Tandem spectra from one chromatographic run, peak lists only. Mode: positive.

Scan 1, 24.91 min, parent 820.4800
(183.985 47)
(429.219 59)
(465.176 91)
(536.224 49)
(564.454 43)
(575.693 48)
(613.711 57)
(616.546 57)
(617.529 44)
(626.929 77)
(633.682 72)
(634.765 191)
(635.669 999)
(679.518 154)
(696.315 53)
(702.529 44)
(714.473 121)
(732.793 95)
(733.498 247)
(736.072 48)
(757.754 59)
(759.444 83)
(760.650 95)
(761.513 200)
(762.613 123)
(773.550 413)
(774.278 48)
(776.834 111)
(777.478 87)
(784.580 89)
(785.709 44)
(788.625 142)
(789.596 614)
(802.102 135)
(802.703 509)
(803.522 124)

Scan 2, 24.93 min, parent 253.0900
(95.105 37)
(111.046 28)
(123.164 38)
(127.108 23)
(136.988 25)
(143.062 23)
(151.101 31)
(169.043 73)
(175.137 44)
(177.034 31)
(179.142 65)
(189.203 37)
(193.080 244)
(194.988 494)
(197.028 99)
(207.088 168)
(210.953 759)
(217.141 255)
(218.207 30)
(225.189 68)
(235.132 999)
(236.219 35)

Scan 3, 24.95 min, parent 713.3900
(185.138 56)
(279.150 69)
(335.113 52)
(341.170 82)
(360.418 62)
(370.655 54)
(399.415 57)
(427.399 52)
(429.409 56)
(443.423 82)
(448.402 55)
(483.413 93)
(507.355 78)
(518.924 58)
(528.757 124)
(571.648 87)
(583.400 87)
(589.448 89)
(591.613 53)
(610.514 57)
(615.705 305)
(616.617 78)
(626.483 90)
(631.360 134)
(637.676 174)
(639.549 96)
(652.115 55)
(653.334 183)
(654.455 296)
(655.361 999)
(656.347 58)
(667.537 90)
(668.495 481)
(669.570 67)
(677.564 81)
(695.482 912)

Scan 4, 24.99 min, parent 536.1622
(104.106 50)
(147.064 47)
(149.044 599)
(167.054 136)
(184.072 20)
(221.083 126)
(223.062 98)
(225.042 51)
(239.093 51)
(281.050 775)
(299.060 999)
(318.144 24)
(326.964 74)
(341.016 98)
(344.974 270)
(355.069 25)
(359.027 153)
(415.034 442)

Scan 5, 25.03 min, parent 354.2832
(103.035 999)
(175.066 684)
(266.983 24)
(309.246 38)
(336.313 97)
(337.218 332)

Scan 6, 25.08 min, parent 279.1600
(139.038 22)
(149.008 187)
(151.111 33)
(165.112 36)
(166.989 65)
(177.165 30)
(203.245 26)
(204.974 999)
(209.189 20)
(217.219 25)
(219.118 56)
(233.251 26)
(243.268 42)
(261.219 358)
(262.271 35)

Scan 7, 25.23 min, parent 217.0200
(93.114 70)
(111.003 145)
(115.029 99)
(121.150 174)
(129.144 298)
(133.071 119)
(135.100 34)
(153.111 21)
(155.042 644)
(155.891 223)
(157.115 971)
(157.951 368)
(171.110 73)
(173.033 999)
(175.798 384)
(185.152 114)
(189.059 31)
(199.158 695)
(200.203 168)

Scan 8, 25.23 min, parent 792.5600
(154.180 28)
(184.072 999)
(185.078 58)
(222.850 30)
(245.777 32)
(288.093 38)
(290.253 33)
(290.907 34)
(290.929 33)
(316.714 32)
(340.294 38)
(384.967 40)
(437.517 37)
(465.233 161)
(466.240 50)
(509.203 136)
(510.939 35)
(540.302 38)
(607.554 365)
(672.049 37)
(678.306 44)
(688.783 40)

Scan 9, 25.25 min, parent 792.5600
(509.396 23)
(605.631 116)
(606.605 162)
(607.624 999)
(651.643 73)
(774.666 101)
(775.670 30)

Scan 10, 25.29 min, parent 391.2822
(113.088 274)
(148.974 872)
(167.006 207)
(261.001 260)
(279.135 999)
(333.218 25)
(373.288 145)
(374.192 34)

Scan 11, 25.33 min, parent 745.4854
(163.132 26)
(191.064 597)
(325.146 42)
(410.162 237)
(461.221 28)
(466.304 31)
(508.342 75)
(532.154 304)
(554.342 24)
(555.417 26)
(588.361 266)
(604.645 58)
(642.558 23)
(644.364 999)
(647.553 40)
(648.542 21)
(652.171 25)
(671.530 21)
(685.609 20)
(687.426 37)
(700.410 846)
(701.541 23)
(727.579 105)
(728.402 61)

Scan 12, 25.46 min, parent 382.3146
(87.097 22)
(103.046 999)
(175.125 437)
(175.845 30)
(222.279 37)
(308.168 29)
(319.253 36)
(322.132 44)
(323.305 34)
(324.257 51)
(337.331 276)
(338.266 30)
(340.102 42)
(347.399 63)
(364.302 407)
(365.327 137)

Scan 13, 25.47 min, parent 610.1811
(149.044 171)
(167.054 25)
(184.072 39)
(221.083 265)
(225.041 24)
(239.093 113)
(266.997 51)
(281.050 158)
(285.008 311)
(299.060 185)
(344.974 52)
(355.068 999)
(400.983 120)
(415.034 91)
(418.993 61)

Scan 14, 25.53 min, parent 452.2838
(123.129 29)
(152.159 21)
(184.085 23)
(191.168 33)
(270.239 26)
(279.275 26)
(291.306 29)
(336.374 20)
(354.337 21)
(371.184 25)
(389.305 218)
(392.388 82)
(393.245 21)
(394.417 41)
(395.274 36)
(396.224 24)
(407.255 999)
(408.304 25)
(417.323 28)
(434.391 295)
(435.448 259)

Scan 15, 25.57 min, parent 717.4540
(130.034 39)
(135.079 183)
(140.960 44)
(149.096 71)
(184.072 350)
(191.142 999)
(232.781 45)
(318.374 47)
(511.579 38)
(551.359 46)

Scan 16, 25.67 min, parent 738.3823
(90.126 35)
(91.118 41)
(100.112 49)
(117.060 40)
(176.144 43)
(184.020 33)
(184.072 447)
(203.242 40)
(229.097 48)
(310.723 38)
(316.256 41)
(386.947 47)
(532.274 304)
(548.254 59)
(651.487 45)
(738.385 999)

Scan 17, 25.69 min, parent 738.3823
(184.027 363)
(311.306 75)
(359.191 80)
(364.324 157)
(376.998 72)
(451.513 80)
(476.423 151)
(478.273 74)
(483.506 72)
(496.434 323)
(498.393 75)
(532.348 376)
(548.430 473)
(549.500 74)
(553.512 415)
(596.023 124)
(597.722 139)
(603.682 77)
(624.821 107)
(629.833 88)
(640.453 338)
(651.510 205)
(653.362 92)
(662.410 145)
(664.333 97)
(675.482 251)
(680.503 164)
(681.529 95)
(682.378 560)
(693.015 75)
(693.633 73)
(694.522 111)
(703.685 81)
(715.693 75)
(720.619 999)
(721.531 160)

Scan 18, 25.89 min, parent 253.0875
(97.109 38)
(113.011 26)
(121.096 22)
(123.039 78)
(137.068 76)
(141.021 37)
(149.079 34)
(151.037 40)
(161.036 26)
(168.957 59)
(177.050 54)
(179.045 42)
(193.069 145)
(194.975 547)
(197.161 71)
(207.228 134)
(209.149 29)
(210.108 33)
(210.954 770)
(211.950 26)
(217.162 165)
(221.141 27)
(235.216 999)
(236.197 38)

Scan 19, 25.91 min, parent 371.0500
(106.066 21)
(128.993 135)
(146.977 116)
(161.090 26)
(195.008 300)
(203.149 31)
(237.129 36)
(241.117 100)
(259.139 463)
(268.269 27)
(269.033 32)
(295.081 124)
(310.936 127)
(312.141 28)
(313.149 48)
(325.267 39)
(326.269 23)
(328.170 21)
(329.038 999)
(352.430 58)
(353.204 342)
(354.260 51)
(355.083 232)

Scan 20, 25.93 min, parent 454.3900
(95.058 51)
(107.111 24)
(117.093 24)
(135.033 772)
(153.077 53)
(169.150 24)
(254.275 24)
(257.261 24)
(260.137 58)
(264.225 24)
(324.275 23)
(331.264 25)
(341.174 57)
(355.298 40)
(366.692 26)
(368.666 42)
(379.164 30)
(390.801 108)
(391.427 671)
(394.451 105)
(395.394 93)
(396.301 78)
(397.328 26)
(398.259 26)
(406.439 30)
(409.237 999)
(410.080 75)
(412.340 47)
(418.339 42)
(419.361 76)
(436.398 431)
(437.373 518)
(438.265 45)
(443.040 62)
(444.806 34)
(445.490 33)

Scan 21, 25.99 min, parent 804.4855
(146.979 46)
(184.072 999)
(233.217 32)
(251.120 27)
(253.878 31)
(282.854 28)
(313.273 32)
(341.322 26)
(619.522 135)
(621.483 90)
(717.436 111)
(741.418 34)

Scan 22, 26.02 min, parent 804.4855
(184.000 63)
(420.516 29)
(538.228 33)
(586.370 24)
(605.576 348)
(606.483 31)
(613.627 35)
(619.556 999)
(620.578 34)
(621.584 63)
(626.520 54)
(631.712 30)
(632.575 54)
(654.461 108)
(663.703 47)
(686.508 22)
(716.251 53)
(717.508 147)
(719.592 45)
(732.266 33)
(736.569 51)
(744.383 41)
(745.575 227)
(746.587 22)
(747.945 30)
(754.613 72)
(757.498 116)
(760.582 98)
(767.927 29)
(768.649 48)
(770.576 22)
(772.796 117)
(773.583 501)
(785.761 51)
(786.583 293)
(787.549 62)

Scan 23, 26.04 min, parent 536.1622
(147.065 41)
(149.044 578)
(167.054 122)
(221.083 119)
(223.062 116)
(225.042 54)
(239.094 56)
(281.050 809)
(299.060 999)
(326.964 67)
(341.016 91)
(344.974 287)
(355.067 29)
(359.027 146)
(415.034 411)

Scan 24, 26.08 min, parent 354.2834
(103.073 999)
(175.050 760)
(267.092 31)
(309.314 48)
(336.378 110)
(337.229 342)

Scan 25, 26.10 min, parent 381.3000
(109.119 24)
(123.075 35)
(179.167 21)
(193.248 25)
(209.122 35)
(239.186 29)
(241.303 30)
(255.235 25)
(261.278 21)
(263.227 20)
(269.228 209)
(279.349 25)
(293.334 70)
(303.347 23)
(307.340 21)
(321.232 199)
(323.242 24)
(325.221 200)
(328.404 31)
(335.350 51)
(337.311 25)
(339.263 38)
(345.355 138)
(363.381 999)
(364.420 113)

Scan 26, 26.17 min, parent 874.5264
(533.902 29)
(542.335 21)
(569.446 22)
(575.273 46)
(577.501 24)
(590.294 58)
(601.533 41)
(606.256 22)
(618.382 60)
(686.492 30)
(687.750 43)
(689.665 999)
(710.586 23)
(733.780 26)
(734.551 28)
(756.551 56)
(757.545 29)
(760.926 22)
(773.461 44)
(781.916 41)
(787.424 357)
(788.252 27)
(790.132 21)
(801.082 44)
(802.450 24)
(814.489 62)
(815.545 48)
(816.498 58)
(820.633 39)
(824.476 27)
(838.736 80)
(840.743 45)
(842.521 90)
(855.833 32)
(856.564 620)
(857.663 35)

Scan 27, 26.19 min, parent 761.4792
(184.000 294)
(185.004 49)
(203.094 80)
(219.056 999)
(281.155 29)
(282.109 39)
(283.117 35)
(401.117 21)
(430.118 25)
(504.187 22)
(505.167 36)
(506.200 21)
(520.048 35)
(576.410 194)
(589.513 40)
(620.804 23)
(632.313 49)
(663.455 25)
(687.762 44)
(688.433 150)
(716.486 58)
(718.494 24)
(742.760 24)
(743.701 133)
(744.568 251)

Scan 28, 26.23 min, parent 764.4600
(184.062 91)
(220.044 33)
(492.479 27)
(523.405 21)
(546.530 22)
(577.563 86)
(578.597 76)
(579.565 999)
(580.367 34)
(592.551 28)
(603.636 22)
(623.536 197)
(628.536 24)
(635.410 23)
(666.602 36)
(692.724 26)
(699.357 97)
(701.612 80)
(704.592 24)
(706.626 30)
(716.610 63)
(719.578 48)
(728.463 23)
(729.569 33)
(746.502 324)
(747.272 38)

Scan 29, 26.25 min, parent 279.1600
(148.984 230)
(165.125 30)
(167.101 67)
(189.223 27)
(204.993 999)
(205.871 27)
(209.161 22)
(219.161 28)
(221.099 37)
(223.079 34)
(233.215 42)
(237.127 37)
(243.180 29)
(251.082 24)
(261.189 423)

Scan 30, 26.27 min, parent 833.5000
(355.011 61)
(356.031 59)
(642.433 40)
(648.574 134)
(649.620 35)
(697.460 37)
(698.446 999)
(699.345 25)
(736.644 34)
(745.515 79)
(746.522 124)
(747.540 210)
(773.529 27)
(774.677 54)
(797.494 29)
(814.581 25)
(815.537 118)
(816.608 28)

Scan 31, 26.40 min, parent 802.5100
(184.010 69)
(226.925 48)
(421.381 33)
(427.766 52)
(439.404 32)
(491.451 39)
(495.556 34)
(518.363 33)
(521.400 49)
(562.346 33)
(598.410 43)
(603.766 76)
(617.578 999)
(629.214 95)
(659.665 46)
(661.604 161)
(683.518 34)
(686.422 31)
(704.588 47)
(714.353 31)
(715.683 112)
(716.671 60)
(721.495 44)
(726.726 58)
(741.515 40)
(742.578 65)
(743.706 66)
(745.433 44)
(759.493 37)
(766.384 58)
(767.631 61)
(770.630 75)
(774.655 73)
(784.639 465)
(785.512 177)
(786.719 37)

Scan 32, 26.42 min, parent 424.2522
(109.036 35)
(121.108 26)
(123.092 46)
(152.956 34)
(156.962 32)
(179.094 32)
(180.017 40)
(181.113 27)
(220.111 55)
(230.241 87)
(234.120 51)
(252.120 30)
(260.178 28)
(273.318 29)
(282.192 27)
(291.178 33)
(293.101 57)
(301.225 42)
(318.946 38)
(322.319 45)
(323.366 28)
(336.237 92)
(350.401 53)
(361.193 150)
(362.449 33)
(365.357 44)
(366.281 135)
(367.293 117)
(368.370 82)
(378.678 194)
(379.359 319)
(380.205 29)
(380.993 32)
(388.096 78)
(406.280 999)
(407.357 477)

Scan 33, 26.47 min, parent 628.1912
(203.187 52)
(206.990 35)
(223.030 270)
(241.008 42)
(269.244 43)
(297.162 45)
(339.305 32)
(341.312 999)
(342.263 364)
(343.180 38)
(355.093 157)
(371.083 624)
(383.408 24)
(389.128 23)
(392.339 34)
(396.404 27)
(411.403 23)
(415.395 21)
(439.329 20)
(445.132 213)
(446.100 23)
(529.524 32)
(539.142 22)
(543.416 21)
(565.529 61)
(569.571 30)
(583.545 53)
(584.597 26)
(592.484 69)
(593.271 175)
(609.331 36)
(610.429 177)
(611.347 129)
(620.250 20)

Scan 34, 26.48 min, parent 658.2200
(206.953 100)
(208.068 32)
(209.068 34)
(223.022 238)
(223.976 85)
(225.101 125)
(297.072 41)
(298.165 25)
(299.187 35)
(355.058 226)
(356.045 138)
(357.057 366)
(371.088 564)
(372.105 401)
(373.062 999)
(391.128 27)
(431.142 47)
(445.203 130)
(446.074 129)
(447.077 418)
(579.342 26)
(594.268 40)
(595.167 332)
(640.503 33)
(641.597 30)

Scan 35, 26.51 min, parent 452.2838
(258.254 25)
(389.320 169)
(390.135 22)
(392.314 35)
(394.374 44)
(407.191 999)
(407.893 63)
(417.440 56)
(433.501 56)
(434.389 321)
(435.422 260)

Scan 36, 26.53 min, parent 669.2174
(227.225 125)
(308.311 115)
(333.279 115)
(349.413 136)
(393.205 173)
(402.115 124)
(413.249 109)
(475.430 107)
(481.303 202)
(483.430 146)
(484.389 626)
(523.633 126)
(533.519 116)
(539.445 152)
(545.568 242)
(548.151 126)
(549.558 125)
(563.363 135)
(571.467 912)
(586.903 114)
(587.642 189)
(588.435 237)
(593.579 548)
(595.104 123)
(606.263 586)
(608.508 205)
(609.571 321)
(610.827 174)
(611.469 180)
(613.394 999)
(623.667 332)
(634.280 123)
(639.336 132)
(650.769 635)
(651.583 972)
(652.658 305)

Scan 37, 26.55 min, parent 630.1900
(144.998 41)
(206.990 89)
(223.076 311)
(224.064 92)
(224.993 175)
(267.149 42)
(341.269 101)
(342.314 96)
(343.306 78)
(345.210 107)
(346.258 82)
(354.976 144)
(356.149 123)
(357.070 103)
(370.999 362)
(372.027 318)
(373.036 999)
(389.269 69)
(390.925 47)
(445.122 94)
(446.181 59)
(447.170 292)
(453.289 42)
(532.482 53)
(541.417 47)
(549.465 83)
(556.576 45)
(567.470 40)
(570.477 49)
(573.457 43)
(585.296 45)
(594.028 100)
(595.225 579)
(611.406 106)
(612.396 265)
(613.344 287)

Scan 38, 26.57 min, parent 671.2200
(195.094 107)
(313.130 105)
(348.158 125)
(350.384 94)
(404.038 119)
(430.225 98)
(432.083 133)
(438.472 248)
(461.437 146)
(473.573 102)
(491.208 102)
(529.523 135)
(551.630 191)
(555.402 129)
(556.915 170)
(559.338 139)
(572.664 97)
(573.605 999)
(579.499 111)
(586.547 181)
(587.156 123)
(595.225 205)
(597.537 152)
(607.725 124)
(608.690 205)
(611.462 471)
(613.336 219)
(614.502 191)
(615.490 200)
(626.586 122)
(635.092 112)
(640.791 97)
(652.575 278)
(653.626 781)
(654.782 95)
(659.553 136)

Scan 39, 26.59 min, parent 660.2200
(206.984 59)
(208.026 39)
(208.988 89)
(222.980 161)
(223.985 97)
(224.967 212)
(226.082 63)
(299.060 67)
(355.054 63)
(356.134 97)
(357.047 397)
(358.045 165)
(359.039 208)
(371.075 163)
(372.131 330)
(373.033 999)
(374.046 422)
(375.025 660)
(390.907 50)
(393.071 37)
(431.064 25)
(432.062 30)
(433.160 32)
(445.136 38)
(446.091 65)
(447.082 263)
(448.117 188)
(449.139 468)
(595.268 29)
(597.078 501)
(597.915 27)
(602.562 27)
(615.164 32)
(641.571 38)
(642.558 69)
(643.462 27)

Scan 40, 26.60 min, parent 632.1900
(207.999 107)
(223.018 173)
(225.106 213)
(226.002 85)
(227.043 77)
(357.141 162)
(371.071 165)
(372.009 243)
(373.187 458)
(374.063 271)
(375.196 287)
(392.329 187)
(414.264 64)
(431.206 93)
(441.078 65)
(447.190 182)
(448.243 74)
(449.102 150)
(459.356 74)
(511.300 78)
(533.363 90)
(534.383 95)
(543.279 85)
(551.445 121)
(557.537 124)
(569.332 121)
(571.470 72)
(572.550 87)
(573.557 137)
(574.404 386)
(586.589 110)
(587.467 255)
(597.170 642)
(613.474 593)
(614.490 999)
(615.240 371)

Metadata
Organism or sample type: Mus musculus
Mass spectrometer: LTQ Orbitrap Velos
Study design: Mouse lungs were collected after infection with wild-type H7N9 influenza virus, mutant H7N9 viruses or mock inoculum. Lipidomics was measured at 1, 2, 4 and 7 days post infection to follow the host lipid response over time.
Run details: method: lipidomics LC-MS/MS positive mode, LTQ Orbitrap Velos; material: lung; time: 4 days
Study: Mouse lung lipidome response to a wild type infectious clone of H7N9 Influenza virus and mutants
